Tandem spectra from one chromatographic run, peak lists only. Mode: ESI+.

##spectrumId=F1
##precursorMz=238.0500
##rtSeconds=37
176.9926 13.45
195.0032 100.00

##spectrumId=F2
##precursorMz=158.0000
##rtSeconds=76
78.9973 6.23
97.0077 43.68
106.9921 35.79
125.0027 100.00

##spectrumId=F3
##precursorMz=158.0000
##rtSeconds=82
78.9973 6.31
97.0078 41.89
106.9921 36.43
125.0027 100.00

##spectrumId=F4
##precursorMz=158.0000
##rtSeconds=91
78.9973 6.06
97.0077 42.02
106.9921 35.23
125.0026 100.00

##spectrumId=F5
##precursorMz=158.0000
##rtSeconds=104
78.9973 6.21
97.0077 45.56
106.9921 36.62
125.0026 100.00

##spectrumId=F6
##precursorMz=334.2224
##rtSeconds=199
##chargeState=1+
100.0758 100.00
117.0912 9.53
160.0972 66.70
334.2249 96.73

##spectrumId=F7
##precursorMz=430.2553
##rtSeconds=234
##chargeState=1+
83.0860 16.66
86.0602 81.35
87.0443 18.62
89.0599 26.37
100.0396 38.60
100.1124 17.26
103.0390 34.38
133.0860 16.71
178.0866 18.10
182.1179 100.00
199.1445 16.97
200.1296 18.73
210.1496 26.56
309.1811 60.16
327.1915 61.77
394.2332 29.54
412.2452 38.84
430.2599 54.20

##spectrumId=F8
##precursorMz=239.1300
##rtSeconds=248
133.0761 13.89
147.0555 5.14
161.0711 7.31
179.0821 16.11
193.0984 5.72
207.0770 100.00
221.0927 81.59

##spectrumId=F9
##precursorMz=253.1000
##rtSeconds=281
107.0469 100.00
177.0890 19.69
193.0854 4.12
195.0995 8.11

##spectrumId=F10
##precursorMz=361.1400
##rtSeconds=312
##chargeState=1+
166.0504 28.49
196.0974 31.59
226.0871 35.96
241.0981 100.00
255.1139 13.88
256.0973 23.63
268.0963 65.36
269.0933 64.48
283.1082 33.59
284.0915 22.71
287.1030 86.72
297.0863 29.51
297.1504 23.42
301.1181 82.03
311.1042 37.21
315.1328 38.31
329.1138 50.26
333.1440 26.33

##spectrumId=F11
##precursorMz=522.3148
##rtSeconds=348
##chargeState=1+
86.0966 14.62
104.1073 4.99
124.9998 4.19
184.0737 100.00
522.3213 32.86

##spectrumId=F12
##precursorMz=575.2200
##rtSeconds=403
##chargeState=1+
184.0735 10.63
415.1581 36.08
429.1745 18.41
521.2358 10.32
539.2471 100.00
575.2205 69.29

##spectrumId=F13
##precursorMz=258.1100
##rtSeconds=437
185.1157 13.73
198.0873 11.08
201.0978 18.73
202.1054 5.98
202.1421 13.07
213.1109 31.47
214.0697 8.89
214.1055 6.03
215.1107 9.96
228.0875 16.49
229.0928 68.84
229.1336 6.82
230.1008 49.78
230.1370 94.69
240.1217 10.79
241.1059 11.46
242.1019 19.60
243.1084 100.00

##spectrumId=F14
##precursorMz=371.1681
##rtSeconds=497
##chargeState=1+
91.0543 2.78
311.1613 1.54
329.1935 24.11
371.1680 100.00

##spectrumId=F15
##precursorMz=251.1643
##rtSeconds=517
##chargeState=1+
93.0699 31.17
95.0493 34.19
95.0857 29.13
105.0701 37.75
107.0857 49.91
109.1014 100.00
121.1014 66.11
123.1173 29.31
131.0858 51.86
133.1013 68.87
145.1013 39.86
147.1168 45.21
149.0963 29.85
173.1328 89.56
175.1121 70.92
191.1435 87.34
215.1433 29.72
233.1539 98.82

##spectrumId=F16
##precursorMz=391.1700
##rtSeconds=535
149.0237 69.24
167.0341 6.58
183.0653 7.93
193.0865 5.37
235.1331 25.05
267.1593 31.57
288.2278 5.04
309.1695 65.92
331.1523 12.05
350.2310 100.00
391.1690 39.99

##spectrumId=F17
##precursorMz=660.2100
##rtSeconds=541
86.0966 30.49
104.1071 4.00
117.0911 4.18
146.9819 37.79
184.0735 11.77
293.2093 4.85
349.2357 100.00
473.2282 55.42
532.3020 11.49
601.1418 6.15
660.2147 7.10

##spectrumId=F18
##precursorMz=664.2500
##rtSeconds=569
86.0966 14.60
104.1071 10.46
125.0000 6.47
184.0736 100.00

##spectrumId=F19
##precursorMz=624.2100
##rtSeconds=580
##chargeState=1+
164.9848 12.07
184.0738 9.67
198.9692 37.33
230.9954 10.89
233.0111 10.59
262.9309 25.42
270.9565 6.95
280.9413 16.00
285.2424 100.00
298.9518 27.78
301.1457 15.91
312.9678 7.82
319.1566 11.55
336.9677 15.01
354.9800 8.89
357.1729 11.29
372.9893 61.87
583.1881 50.20

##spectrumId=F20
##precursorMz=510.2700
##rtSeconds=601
86.0966 12.59
125.0002 5.16
184.0736 100.00
185.0769 21.68
186.0780 18.18
510.2714 4.46

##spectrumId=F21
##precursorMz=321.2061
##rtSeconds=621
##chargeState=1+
81.0701 12.55
95.0858 15.93
97.0650 22.19
107.0857 12.41
109.1013 18.53
111.0442 34.47
121.1012 23.74
123.1171 13.44
125.0599 88.09
133.1017 14.15
143.0704 28.10
153.0547 40.82
159.1174 20.45
271.1703 13.40
289.1797 36.87
289.2158 26.81
303.2316 19.45
321.2036 100.00

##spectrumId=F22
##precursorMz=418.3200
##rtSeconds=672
155.0704 91.34
169.0476 46.16
183.0656 82.28
197.0809 100.00
215.0924 56.25
352.9335 50.25

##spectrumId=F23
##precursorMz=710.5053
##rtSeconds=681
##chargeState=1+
277.1560 9.24
283.2630 100.00
321.1801 4.62
349.1762 10.33
607.4358 11.71
650.4761 5.03

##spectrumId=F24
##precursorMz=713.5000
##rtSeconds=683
242.1543 34.16
243.1382 20.91
244.1701 8.59
260.1646 30.69
261.1486 9.73
270.1487 32.23
288.1595 55.27
292.1534 8.39
298.1443 12.81
306.1698 38.35
316.1543 32.35
334.1649 100.00
352.1762 91.11
362.1619 6.36
362.2331 9.38
390.2271 11.47
408.2388 48.24
464.3023 12.84

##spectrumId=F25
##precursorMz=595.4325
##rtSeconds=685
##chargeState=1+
178.1238 5.82
179.1546 7.04
193.1025 5.20
205.1338 18.63
206.1177 6.70
223.1443 76.37
224.1288 8.67
251.1393 39.16
269.1498 100.00
292.1551 5.88
307.1659 5.89
311.1591 57.96
335.2710 9.92
363.2650 31.45
381.2760 50.73
423.2867 44.17
465.3328 7.04
535.4144 31.81

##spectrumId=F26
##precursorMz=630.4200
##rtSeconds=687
191.0704 5.44
205.0870 9.11
209.0812 51.22
223.0969 5.02
233.0811 8.86
251.0917 100.00
269.1018 18.33
284.1491 4.02
285.1533 4.06
325.1650 25.34
570.4343 11.74

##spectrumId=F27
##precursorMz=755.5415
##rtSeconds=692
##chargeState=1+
244.1707 4.71
260.1658 4.48
270.1490 16.50
272.1639 17.04
274.1439 9.17
288.1589 31.18
290.1741 18.93
298.1438 8.22
306.1703 9.93
316.1547 32.03
318.1700 8.61
324.1796 4.97
334.1660 31.47
344.1505 13.71
362.1604 66.85
366.1932 8.69
380.1710 100.00
436.2337 23.39

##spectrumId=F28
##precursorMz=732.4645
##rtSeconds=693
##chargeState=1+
205.1228 3.06
233.1170 2.29
233.1531 2.24
242.1551 3.82
251.1283 7.87
260.1646 11.22
270.1496 7.41
279.1601 2.17
283.1173 2.35
288.1584 7.32
306.1699 12.48
311.1471 12.82
388.1736 2.79
500.2986 6.76
612.4262 6.83
620.3514 2.46
672.4489 14.88
732.4673 100.00

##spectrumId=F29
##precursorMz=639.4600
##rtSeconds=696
81.0313 6.65
117.0912 15.71
205.1228 14.09
232.1335 22.23
233.1172 8.01
250.1440 6.85
251.1285 6.20
260.1283 33.64
278.1386 100.00
296.1493 14.43
320.1500 9.99
331.2100 5.51
338.1592 6.52
389.2507 9.48
408.2743 5.92
447.2925 5.73
447.3492 5.38
505.3350 4.99

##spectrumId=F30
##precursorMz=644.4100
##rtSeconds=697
205.0865 6.21
205.1228 4.00
223.0969 15.33
232.1338 10.53
255.0863 3.87
260.1283 8.63
278.1385 15.06
283.1174 4.33
296.1496 5.36
300.1197 6.09
360.1426 4.90
389.1931 6.72
412.2465 5.22
471.2589 3.57
472.2673 13.23
532.2889 3.23
584.3917 23.86
644.4141 100.00

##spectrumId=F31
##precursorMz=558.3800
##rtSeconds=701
133.0649 3.25
161.0601 2.93
179.0705 7.06
197.0811 10.55
206.1179 7.50
207.1024 3.54
216.1025 6.25
221.0809 2.93
234.1127 11.15
239.0918 10.31
252.1231 29.15
257.1021 3.34
274.1049 6.08
303.1564 27.78
386.2309 17.38
446.2519 7.92
498.3559 30.15
558.3771 100.00

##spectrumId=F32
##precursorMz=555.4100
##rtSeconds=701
163.1119 8.47
190.1228 16.89
208.1335 15.65
218.1179 6.37
236.1283 22.52
254.1388 100.00
391.2823 12.51
555.4141 6.46

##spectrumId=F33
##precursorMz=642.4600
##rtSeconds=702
174.1279 10.10
211.0602 20.95
216.1388 10.97
217.1425 5.87
224.0903 5.30
244.1332 7.59
262.1441 13.15
263.1482 12.26
280.1552 13.20
281.1580 10.64
322.1654 14.86
323.1670 11.29
340.1755 8.24
341.1788 7.24
365.1942 6.52
477.3195 43.08
478.3223 100.00

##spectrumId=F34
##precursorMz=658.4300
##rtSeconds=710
181.0849 1.57
192.0780 2.21
201.1282 10.44
205.0848 1.93
228.1379 12.03
246.1490 2.94
247.1329 7.95
256.1325 8.09
274.1436 18.02
292.1544 11.44
334.1628 1.93
374.1556 5.83
403.2079 3.31
426.2618 2.78
486.2820 5.76
546.2997 3.02
598.4051 13.85
658.4265 100.00

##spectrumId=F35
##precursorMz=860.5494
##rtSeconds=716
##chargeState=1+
259.1688 2.27
268.1708 5.98
286.1801 13.07
287.1645 3.98
296.1641 10.30
314.1749 25.07
316.1903 2.46
324.1622 2.95
332.1856 19.23
342.1716 7.98
360.1810 11.45
378.1913 11.66
516.2585 3.45
628.3862 5.16
688.4066 3.61
740.5070 5.06
800.5300 16.08
860.5507 100.00

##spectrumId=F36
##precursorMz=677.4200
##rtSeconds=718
191.0705 10.75
193.0863 5.34
209.0807 8.40
219.0662 12.03
233.0807 7.28
235.0959 2.36
237.0767 17.85
237.1097 8.03
251.0915 4.65
255.0866 11.47
261.0757 5.03
279.0859 6.46
293.1726 5.05
297.0964 6.79
505.2817 2.71
565.3024 2.88
617.4044 13.71
677.4243 100.00

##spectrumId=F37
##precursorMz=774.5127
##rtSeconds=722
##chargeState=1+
242.1545 6.07
260.1646 9.20
261.1483 2.03
270.1488 6.49
288.1593 12.43
298.1438 2.19
306.1698 6.32
316.1545 5.23
334.1653 10.46
352.1755 3.24
430.2207 2.86
490.2413 2.12
542.3442 3.83
602.3664 5.95
654.4714 2.69
662.3858 2.17
714.4921 14.25
774.5137 100.00

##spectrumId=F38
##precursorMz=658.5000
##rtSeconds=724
386.1823 3.37
416.2432 2.66
434.2508 10.02
454.3374 1.28
546.3771 24.00
658.5030 100.00

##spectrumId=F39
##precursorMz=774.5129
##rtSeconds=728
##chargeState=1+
242.1541 10.91
243.1376 4.61
260.1642 6.57
261.1488 2.21
270.1488 10.24
288.1594 13.65
298.1436 2.46
306.1692 4.72
316.1547 6.90
334.1651 13.54
352.1752 7.76
430.2204 3.82
486.2845 3.21
542.3448 7.31
602.3658 6.37
654.4689 6.28
714.4932 16.09
774.5137 100.00

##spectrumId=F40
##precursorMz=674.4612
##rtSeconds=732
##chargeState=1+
179.1039 3.29
183.7833 3.00
207.1363 4.75
208.1330 21.19
235.9340 2.44
237.1096 42.33
243.1194 2.63
250.1439 39.38
293.1712 4.85
294.1328 5.16
312.1445 3.08
326.1143 2.66
349.2351 3.64
421.2526 3.20
439.8973 2.61
603.1688 2.74
674.4622 100.00

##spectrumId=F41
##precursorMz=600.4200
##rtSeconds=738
133.0652 3.10
151.0759 6.34
161.0600 8.35
179.0708 11.44
189.0545 4.63
197.0812 12.89
207.0656 15.39
225.0763 75.49
281.1385 9.12
376.1740 7.45
488.2992 26.07
600.4249 100.00

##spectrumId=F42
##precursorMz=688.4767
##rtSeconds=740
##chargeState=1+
216.1000 4.37
216.1390 2.48
234.1505 1.36
240.2508 1.00
244.1343 1.86
262.1461 2.12
267.2554 1.48
290.1404 1.43
308.1500 4.67
404.2082 1.32
441.2921 1.17
516.3279 10.48
572.3950 2.55
576.3510 4.99
628.4562 11.57
688.4772 100.00

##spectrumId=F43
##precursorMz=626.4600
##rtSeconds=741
133.0650 5.29
158.9644 6.03
161.0602 13.17
179.0705 15.14
189.0547 9.75
197.0813 5.88
207.0657 21.31
218.9202 5.63
225.0762 100.00
226.9517 8.23
281.1390 11.71
299.1481 12.55
411.2754 4.95

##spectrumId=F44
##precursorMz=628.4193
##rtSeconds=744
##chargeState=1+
221.0439 5.96
239.0549 6.73
258.1480 7.03
276.1596 23.60
304.1537 17.64
322.1650 100.00
434.2920 11.25
628.4200 78.32

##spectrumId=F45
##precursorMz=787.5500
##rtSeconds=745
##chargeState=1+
90.9766 2.54
158.9648 2.75
193.1347 2.88
226.9523 8.75
259.1443 8.43
260.1284 2.29
277.1556 10.61
305.1491 17.55
351.2309 2.92
361.2158 2.89
417.2774 2.54
454.7760 2.65
593.4106 2.85
615.3990 3.90
705.5447 12.13
727.5252 56.93
787.5460 100.00

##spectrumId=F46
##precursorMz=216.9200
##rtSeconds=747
80.9482 100.00
90.9768 30.20

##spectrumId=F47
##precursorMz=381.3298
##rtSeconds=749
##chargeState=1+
129.0479 12.84
131.0273 2.33
145.0430 14.95
147.0222 0.66
347.2883 2.15
363.3210 6.90
365.2982 3.40
381.3303 100.00

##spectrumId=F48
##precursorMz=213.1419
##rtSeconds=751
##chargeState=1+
129.0481 18.07
131.0275 4.38
145.0430 31.62
179.1002 8.55
195.1315 18.82
197.1104 9.40
213.1420 100.00

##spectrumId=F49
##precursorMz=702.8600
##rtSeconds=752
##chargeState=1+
90.9768 35.86
158.9642 50.68
226.9518 100.00
362.9269 18.16
430.9145 4.28

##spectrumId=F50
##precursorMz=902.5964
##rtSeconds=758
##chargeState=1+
83.9116 2.70
140.0870 2.92
167.2077 2.57
286.1790 3.36
296.1643 12.70
314.1742 17.11
324.1620 4.79
332.1891 4.60
342.1702 11.64
360.1822 2.84
370.1631 3.32
388.1742 4.92
422.9269 2.67
697.4257 2.90
730.4555 3.72
842.5760 22.30
902.6008 100.00

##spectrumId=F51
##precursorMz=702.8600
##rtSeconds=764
90.9767 38.16
158.9643 54.20
226.9519 100.00
294.9380 4.94
362.9269 21.67
430.9131 4.34

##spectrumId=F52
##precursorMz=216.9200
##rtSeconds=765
80.9481 100.00
90.9768 26.49

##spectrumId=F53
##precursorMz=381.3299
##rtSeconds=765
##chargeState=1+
113.0168 0.72
129.0479 10.22
131.0275 1.20
145.0429 16.76
147.0222 2.15
347.2887 2.41
363.3211 6.35
365.2977 3.50
381.3305 100.00

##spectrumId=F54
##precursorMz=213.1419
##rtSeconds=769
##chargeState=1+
129.0479 17.40
131.0273 4.24
145.0430 28.76
147.0220 3.34
179.1004 5.76
195.1315 18.31
197.1106 7.60
213.1420 100.00

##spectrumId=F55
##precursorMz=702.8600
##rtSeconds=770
90.9767 41.48
158.9643 48.95
226.9518 100.00
294.9384 4.50
362.9268 20.03
430.9149 5.49
591.3888 4.32

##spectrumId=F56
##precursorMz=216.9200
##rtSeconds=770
80.9481 100.00
90.9768 27.05

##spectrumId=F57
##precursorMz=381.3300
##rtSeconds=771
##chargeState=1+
113.0168 0.90
129.0480 10.64
131.0272 1.00
145.0431 16.63
147.0220 0.75
347.2884 3.19
363.3198 7.73
365.2974 4.10
381.3303 100.00

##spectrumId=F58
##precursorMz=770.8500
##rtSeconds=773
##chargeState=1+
90.9767 32.03
158.9643 47.00
226.9519 100.00
294.9389 4.46
362.9272 21.00
430.9139 8.94

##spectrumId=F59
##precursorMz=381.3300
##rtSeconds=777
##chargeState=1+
113.0168 0.95
129.0479 13.40
131.0273 0.88
145.0428 18.23
147.0221 1.23
347.2874 2.76
363.3193 6.20
365.2993 4.45
381.3302 100.00

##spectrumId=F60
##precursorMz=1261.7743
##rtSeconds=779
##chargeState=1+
86.9132 4.01
123.9887 4.44
152.1816 5.12
203.1435 10.61
219.1752 97.95
313.8885 5.12
330.1130 5.12
407.3917 5.13
844.5040 5.54
1129.6982 8.17
1157.6892 100.00
1207.4081 5.77

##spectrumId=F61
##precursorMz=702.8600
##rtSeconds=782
90.9768 39.33
158.9642 55.57
226.9518 100.00
294.9387 5.40
362.9267 19.87
430.9136 5.11

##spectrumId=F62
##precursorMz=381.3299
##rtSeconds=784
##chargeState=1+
113.0166 1.38
129.0480 13.48
131.0273 1.98
145.0430 17.98
147.0220 1.34
347.2886 3.33
363.3198 5.83
365.2983 3.59
381.3303 100.00

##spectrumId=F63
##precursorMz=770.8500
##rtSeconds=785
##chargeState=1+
90.9767 31.49
158.9643 42.24
226.9519 100.00
294.9387 5.05
362.9268 25.49
430.9142 12.27

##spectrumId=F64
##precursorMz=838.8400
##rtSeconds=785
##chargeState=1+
90.9767 21.11
158.9643 32.13
226.9519 100.00
294.9388 8.55
362.9270 37.92
430.9145 28.34

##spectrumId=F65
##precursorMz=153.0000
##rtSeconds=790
79.9967 5.28
88.0044 13.24
88.9525 27.37
89.0021 94.78
97.0097 6.50
98.0074 50.73
100.0144 17.85
101.0113 9.66
106.9631 8.48
111.9684 100.00
112.0180 22.40
113.9638 4.28
115.9641 5.69
117.9596 26.68
118.9677 4.95
129.9790 59.72
135.9702 17.65
140.9756 11.16

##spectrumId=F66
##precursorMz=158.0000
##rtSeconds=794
78.9972 6.76
97.0077 44.75
106.9920 35.89
125.0026 100.00
148.0186 4.39

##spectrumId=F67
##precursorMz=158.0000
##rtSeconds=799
78.9973 6.29
97.0077 45.36
106.9920 37.11
125.0026 100.00

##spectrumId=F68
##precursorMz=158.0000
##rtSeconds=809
78.9972 5.74
97.0077 41.63
106.9920 35.21
125.0026 100.00

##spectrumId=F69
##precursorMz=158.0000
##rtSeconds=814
78.9972 6.26
97.0077 45.95
106.9920 34.64
111.9685 4.09
125.0026 100.00

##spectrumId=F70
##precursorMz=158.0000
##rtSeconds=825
78.9973 6.14
97.0078 43.99
106.9921 35.91
125.0027 100.00

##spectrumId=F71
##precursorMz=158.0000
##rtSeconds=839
78.9973 6.13
97.0077 42.29
106.9921 33.89
111.9685 7.07
125.0027 100.00

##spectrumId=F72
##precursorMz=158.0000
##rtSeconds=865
78.9973 6.08
97.0077 44.87
106.9920 35.79
125.0026 100.00

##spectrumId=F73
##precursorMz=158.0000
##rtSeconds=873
78.9973 6.95
97.0077 43.14
106.9921 35.60
125.0027 100.00

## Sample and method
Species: Pseudo-nitzschia subpacifica
MS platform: Q-Exactive
This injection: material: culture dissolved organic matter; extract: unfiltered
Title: Pseudonitzschia Metabolomes
